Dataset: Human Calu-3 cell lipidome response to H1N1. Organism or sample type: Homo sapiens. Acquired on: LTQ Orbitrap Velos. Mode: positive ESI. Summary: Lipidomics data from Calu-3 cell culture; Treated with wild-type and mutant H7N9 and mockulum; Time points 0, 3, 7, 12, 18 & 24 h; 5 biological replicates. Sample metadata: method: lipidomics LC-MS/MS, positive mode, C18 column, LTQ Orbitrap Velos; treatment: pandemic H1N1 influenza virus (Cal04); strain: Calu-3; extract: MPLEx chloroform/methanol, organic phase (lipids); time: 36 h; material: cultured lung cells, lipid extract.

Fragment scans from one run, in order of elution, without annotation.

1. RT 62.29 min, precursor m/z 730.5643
95.0843 (4), 135.1149 (4), 184.0703 (5), 294.3114 (8), 339.2844 (100), 367.3154 (24), 392.2869 (15)

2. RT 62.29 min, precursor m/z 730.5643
339.3850 (11), 364.3785 (16), 367.3434 (7), 392.2815 (21), 670.4830 (4), 675.2090 (100), 712.5723 (23)

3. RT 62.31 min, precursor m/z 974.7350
546.5143 (4), 547.5701 (8), 620.7213 (4), 631.4281 (7), 632.6869 (73), 648.7396 (5), 650.8401 (16), 745.5940 (4), 794.7931 (9), 812.7183 (9), 914.7826 (16), 918.8091 (5), 938.5370 (5), 956.1062 (14), 956.7786 (100), 957.4283 (4)

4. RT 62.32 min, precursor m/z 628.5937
250.2496 (12), 262.2493 (100), 264.2649 (22), 280.2598 (19), 282.2751 (5)

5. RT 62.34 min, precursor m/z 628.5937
262.1902 (53), 264.2169 (11), 280.1815 (6), 598.6304 (15), 610.6165 (100)

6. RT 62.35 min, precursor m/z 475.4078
419.3516 (100)

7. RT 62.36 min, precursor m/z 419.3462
95.1012 (9), 107.0969 (38), 125.0945 (7), 137.1571 (8), 147.0865 (35), 149.0733 (48), 167.0538 (100), 183.1681 (24), 187.1506 (10), 215.2659 (16), 233.2894 (14), 247.2936 (14), 265.3011 (13), 321.3107 (26), 343.7920 (32), 400.3310 (14), 401.4009 (38)

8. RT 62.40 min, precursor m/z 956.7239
252.2656 (15), 264.2653 (100), 265.2690 (5), 282.2755 (15), 616.6311 (7), 632.6260 (6)

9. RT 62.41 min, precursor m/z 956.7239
264.2090 (49), 602.6644 (6), 614.6572 (100), 616.6906 (18), 632.6742 (99), 794.7131 (11)

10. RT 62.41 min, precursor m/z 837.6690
146.9796 (26), 184.0705 (8), 632.6238 (6), 654.6053 (100), 778.5970 (55), 837.6707 (5)

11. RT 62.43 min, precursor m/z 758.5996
184.0135 (100), 313.1131 (14), 570.4978 (4), 622.5300 (18), 635.7745 (76), 699.7114 (9), 712.9149 (9), 722.8611 (11)

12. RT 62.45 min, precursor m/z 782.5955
95.0843 (7), 109.0997 (5), 121.0995 (4), 146.9795 (11), 184.0705 (27), 264.2646 (8), 265.2680 (5), 294.3107 (11), 363.2840 (13), 391.3148 (100), 392.2869 (18), 393.3311 (7), 599.4907 (6)

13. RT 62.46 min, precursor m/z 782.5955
264.3102 (6), 265.3069 (14), 390.2943 (11), 391.3476 (34), 392.2860 (100), 420.3373 (26), 600.1329 (6), 600.7535 (8), 601.7199 (23), 602.7025 (34), 604.6946 (11), 618.7332 (4), 619.7722 (6), 620.6267 (18), 641.7258 (5), 723.5133 (40), 764.7412 (21)

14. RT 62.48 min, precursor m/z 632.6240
252.2649 (13), 264.2645 (100), 282.2749 (18), 632.6248 (6)

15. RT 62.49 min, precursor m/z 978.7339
395.4220 (4), 591.6656 (6), 619.5199 (7), 636.6478 (13), 637.5515 (12), 693.9611 (6), 697.5721 (4), 717.1351 (5), 796.6235 (29), 814.6552 (5), 855.6302 (18), 856.7339 (6), 900.9031 (6), 904.6040 (5), 935.2961 (7), 958.6998 (4), 959.7035 (5), 960.8770 (100), 961.8315 (6)

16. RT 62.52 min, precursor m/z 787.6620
184.0553 (100), 185.0278 (15), 292.0970 (5), 505.3134 (18), 641.6715 (5), 663.6145 (22), 727.5875 (9), 728.6912 (10), 731.5756 (25)

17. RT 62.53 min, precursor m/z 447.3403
148.1694 (4), 149.0211 (100), 184.0703 (6), 349.3611 (38), 447.3347 (39)

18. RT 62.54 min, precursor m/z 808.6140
91.0531 (15), 93.0685 (19), 95.0843 (39), 97.1000 (9), 105.0683 (9), 107.0841 (24), 109.0997 (17), 119.0842 (11), 121.0993 (26), 123.1153 (8), 131.0834 (8), 133.0994 (10), 135.1149 (18), 146.9796 (52), 184.0705 (100), 264.2647 (20), 265.2672 (11), 294.3114 (33), 348.3568 (14), 363.2840 (28), 392.2871 (13), 417.3301 (47)

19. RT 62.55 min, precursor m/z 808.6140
265.2780 (4), 392.2021 (12), 417.3133 (6), 446.4236 (8), 472.4758 (5), 492.4860 (5), 625.6791 (8), 626.6222 (5), 628.7855 (14), 646.9378 (6), 667.6619 (7), 749.6115 (100), 765.9414 (4), 790.8217 (13)

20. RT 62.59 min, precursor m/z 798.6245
184.0649 (58), 636.6869 (11), 738.9779 (19), 739.7646 (100)

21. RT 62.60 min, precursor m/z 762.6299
184.0091 (100), 185.1089 (16), 294.2921 (22), 411.3636 (5), 430.1331 (4), 448.5353 (8), 469.7867 (9), 476.2860 (12), 490.2916 (5), 494.4248 (9), 509.8015 (8), 538.7219 (6), 551.5003 (5), 617.7616 (7), 638.5632 (20), 639.6691 (20), 650.4519 (5), 700.1996 (10), 726.5374 (5)

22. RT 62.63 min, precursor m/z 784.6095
183.9679 (31), 545.7174 (11), 590.6373 (9), 712.4432 (15), 725.5177 (100), 766.9357 (19)

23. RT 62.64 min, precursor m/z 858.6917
99.0427 (7), 184.0705 (100), 563.0424 (10), 606.0834 (8)

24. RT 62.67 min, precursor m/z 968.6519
311.3572 (9), 330.2464 (9), 353.1660 (8), 390.4070 (7), 591.5206 (12), 596.2773 (8), 603.4794 (12), 630.6886 (25), 658.4436 (16), 686.2294 (7), 705.4944 (8), 723.5997 (14), 811.5277 (13), 848.7167 (8), 855.6339 (12), 856.9135 (8), 908.7307 (100), 911.7761 (18), 950.1195 (37), 950.9736 (40), 952.1510 (9), 959.9218 (11)

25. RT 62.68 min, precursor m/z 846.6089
120.9645 (16), 124.9981 (5), 146.9796 (29), 152.1049 (4), 164.0060 (13), 184.0705 (100), 185.0741 (11), 186.0749 (8), 397.3614 (5), 663.5576 (7), 705.5684 (12)

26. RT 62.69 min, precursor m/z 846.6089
184.0653 (5), 504.8782 (4), 705.6375 (17), 723.6298 (8), 787.6368 (100), 803.6106 (11), 828.8236 (7)

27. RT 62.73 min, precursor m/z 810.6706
618.7179 (8), 630.6702 (100), 632.6288 (11), 648.6494 (45), 751.5947 (10)

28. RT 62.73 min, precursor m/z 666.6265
95.0843 (6), 97.0999 (5), 252.2649 (7), 264.2646 (53), 265.2487 (19), 282.2749 (76), 300.2853 (81), 311.2899 (7), 318.2956 (30), 349.3413 (7), 630.6085 (24), 648.6186 (100), 666.6271 (5)

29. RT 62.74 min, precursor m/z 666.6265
327.1810 (12), 345.1574 (10), 414.8927 (4), 509.5126 (3), 542.5811 (10), 648.8060 (4), 661.0637 (4), 661.9690 (2), 666.6227 (100)

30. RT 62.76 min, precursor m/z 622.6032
95.0843 (4), 238.2494 (8), 256.2598 (15), 264.2646 (13), 265.2675 (9), 266.2812 (13), 282.2751 (7), 284.2907 (27), 300.2854 (8), 302.3008 (6), 586.5828 (7), 604.5936 (100), 622.6039 (21)

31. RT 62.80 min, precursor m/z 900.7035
184.1448 (7), 309.9999 (13), 464.3632 (32), 465.4888 (6), 491.5638 (4), 492.4759 (100), 493.4501 (15), 494.4025 (7), 591.7126 (19), 592.7629 (5), 630.4684 (5), 759.7791 (4), 840.6643 (18), 841.6877 (33), 845.5865 (5), 857.6866 (7), 871.0273 (7), 882.5557 (10), 883.3821 (9)

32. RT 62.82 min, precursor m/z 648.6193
252.2648 (27), 264.2645 (100), 280.2594 (4), 282.2748 (27), 300.2851 (4), 630.6083 (9), 648.6184 (13)

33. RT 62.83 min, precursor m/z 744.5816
184.1155 (100), 405.4752 (5), 429.2563 (6), 603.7092 (6), 683.3311 (6), 684.6002 (24), 726.1367 (17), 726.9475 (8)

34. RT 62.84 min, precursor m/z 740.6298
95.0843 (10), 109.0998 (31), 155.1045 (17), 239.2334 (11), 467.3665 (100), 551.4950 (40)

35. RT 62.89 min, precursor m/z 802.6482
184.0995 (100), 185.1537 (35), 186.0052 (9), 362.4456 (9), 661.7498 (15), 759.7590 (5), 802.6525 (27)

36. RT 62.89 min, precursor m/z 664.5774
271.2198 (4), 289.2174 (12), 341.3154 (47), 363.2874 (24), 552.3820 (8), 607.4249 (9), 608.4314 (62), 629.5464 (48), 646.8243 (13), 647.6053 (100)

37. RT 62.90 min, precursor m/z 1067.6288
330.9577 (5), 390.0290 (19), 787.3203 (22), 843.3821 (79), 899.4431 (100), 955.5048 (86), 1011.5712 (16)

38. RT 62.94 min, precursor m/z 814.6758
184.0645 (34), 264.0396 (5), 620.6481 (11), 621.6594 (7), 631.5346 (11), 632.7139 (79), 633.7543 (35), 634.7126 (100), 635.6401 (12), 636.7324 (8), 650.7930 (30), 651.6118 (16), 652.6100 (25), 706.5077 (4), 755.7372 (4), 796.8857 (15), 808.1499 (7)

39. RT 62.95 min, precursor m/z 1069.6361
103.0437 (5), 152.8618 (5), 390.0192 (9), 468.4767 (5), 501.6044 (5), 663.2040 (6), 702.6748 (6), 708.5955 (6), 733.2640 (9), 776.9348 (6), 786.8179 (5), 788.3247 (42), 789.3263 (57), 833.8964 (6), 844.3853 (53), 845.3895 (100), 900.4376 (20), 901.4486 (49), 909.0867 (6), 943.7923 (6), 957.5042 (19), 1043.8754 (5)

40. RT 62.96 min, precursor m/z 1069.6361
956.5886 (5), 957.5432 (15), 1012.8101 (19), 1013.6107 (100)

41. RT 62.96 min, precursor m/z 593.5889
309.3224 (22), 310.3059 (100), 327.3323 (30)

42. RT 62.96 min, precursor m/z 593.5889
309.2958 (100), 327.3116 (30), 328.3829 (14)

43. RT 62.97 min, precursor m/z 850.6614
184.0707 (89), 850.6631 (100)

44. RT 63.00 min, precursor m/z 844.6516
184.0984 (6), 732.4314 (4), 787.3788 (10), 788.4275 (100), 789.4679 (20)

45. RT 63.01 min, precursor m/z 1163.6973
465.1193 (14), 533.3064 (16), 543.3388 (17), 580.3533 (17), 616.6077 (22), 634.7361 (34), 647.5283 (18), 659.6976 (23), 677.4758 (100), 792.5532 (20), 807.5653 (16), 834.5273 (28), 840.2021 (27), 841.1909 (36), 909.8263 (29), 970.1777 (25), 999.0443 (29), 1076.7224 (19), 1090.0066 (20), 1103.4406 (16), 1127.8695 (19), 1146.0703 (63)

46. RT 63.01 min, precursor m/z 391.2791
149.0333 (24), 167.0732 (7), 279.1610 (20), 293.2726 (7), 294.3605 (100), 296.1274 (4), 299.2427 (4), 373.2882 (10), 382.4625 (5)

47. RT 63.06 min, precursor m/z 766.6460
95.0844 (16), 97.0999 (7), 109.0998 (57), 119.0841 (5), 121.0995 (6), 123.1153 (6), 135.1150 (7), 137.0944 (4), 146.9797 (6), 149.1302 (4), 155.1046 (32), 173.1147 (7), 184.0706 (39), 239.2333 (10), 247.2385 (5), 265.2489 (17), 467.3666 (96), 493.3818 (100), 577.5106 (74), 668.4650 (6), 707.4885 (4)

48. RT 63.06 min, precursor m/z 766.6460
184.0246 (17), 264.3141 (20), 294.2755 (12), 399.8693 (14), 481.2592 (19), 493.4305 (41), 500.1512 (5), 574.6271 (12), 577.7748 (21), 583.8212 (19), 586.9869 (38), 588.9259 (11), 625.9349 (26), 639.9514 (20), 642.9073 (46), 668.5507 (72), 669.2793 (24), 707.6110 (100), 708.8864 (13), 723.6636 (22), 742.8317 (15), 748.6307 (20)

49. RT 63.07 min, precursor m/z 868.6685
184.1071 (100), 286.9471 (4), 498.8055 (7), 506.3434 (9), 520.2714 (10), 591.7180 (17), 600.3236 (14), 604.4271 (20), 683.8035 (10), 685.9229 (6), 780.6564 (8), 781.6152 (13), 796.3358 (15), 807.7150 (5), 809.7341 (22), 825.8157 (15), 835.0548 (19), 849.4153 (10), 851.3162 (15)

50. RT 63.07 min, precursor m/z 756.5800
95.0843 (7), 109.0997 (5), 146.9797 (5), 184.0705 (51), 273.2539 (7), 337.2691 (27), 339.2844 (28), 364.2567 (17), 365.3001 (80), 367.3155 (77), 390.2717 (14), 392.2870 (18), 393.3310 (100), 418.3021 (5), 420.3178 (6)

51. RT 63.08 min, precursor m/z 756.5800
237.2629 (8), 365.3590 (9), 386.8720 (7), 402.8621 (11), 462.1021 (8), 485.5562 (4), 492.3266 (11), 598.0628 (7), 606.3843 (4), 631.6267 (7), 632.7757 (12), 647.7649 (12), 667.6036 (5), 693.8047 (4), 696.4911 (39), 697.4545 (18), 710.7682 (13), 712.6443 (100), 713.6434 (10), 725.3048 (4), 737.8411 (44), 738.6963 (13)

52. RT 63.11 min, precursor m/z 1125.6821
585.8921 (26), 676.6891 (42), 771.4911 (47), 780.0916 (15), 1022.2771 (36), 1067.6067 (29), 1085.1038 (100), 1107.9554 (71), 1108.9077 (37), 1111.8160 (14)

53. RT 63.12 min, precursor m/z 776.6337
183.9960 (100), 185.0107 (34), 186.0022 (12)

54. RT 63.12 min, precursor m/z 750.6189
183.9861 (100), 185.0855 (17), 626.7794 (5)

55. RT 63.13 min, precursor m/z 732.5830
675.4451 (9), 676.2942 (100), 677.3224 (30)

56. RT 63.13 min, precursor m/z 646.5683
95.0839 (4), 250.2489 (24), 252.2645 (19), 262.2488 (100), 264.2643 (92), 280.2593 (16), 282.2742 (16), 616.5960 (8), 628.5901 (20)

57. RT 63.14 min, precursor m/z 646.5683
262.2652 (4), 384.4675 (4), 616.6237 (15), 628.6644 (100), 629.6521 (8)

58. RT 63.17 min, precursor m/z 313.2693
95.0843 (19), 97.1000 (6), 103.0741 (3), 109.0998 (13), 111.1155 (2), 117.0892 (1), 121.0999 (1), 123.1152 (7), 125.1307 (1), 137.1306 (3), 139.1102 (1), 151.1458 (1), 221.2229 (1), 239.2335 (5), 257.2439 (17), 313.2694 (100)

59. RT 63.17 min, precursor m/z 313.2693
81.0466 (13), 83.0620 (11), 95.0531 (13), 97.0778 (7), 109.0356 (23), 123.1643 (18), 125.1399 (4), 137.0859 (9), 139.0844 (4), 151.1252 (9), 165.0588 (5), 221.1948 (9), 239.2526 (71), 257.2070 (100), 313.2703 (84)

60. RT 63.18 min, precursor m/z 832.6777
184.0254 (80), 185.0998 (39), 269.9516 (20), 331.3980 (24), 509.0442 (19), 565.3379 (20), 591.5535 (40), 594.4488 (62), 600.7354 (34), 648.4440 (21), 651.1730 (36), 691.5192 (18), 708.7675 (79), 710.3076 (21), 745.6007 (84), 772.7487 (41), 773.7611 (58), 774.6011 (100), 788.7006 (34), 789.7606 (34), 800.6085 (72), 814.8984 (27)
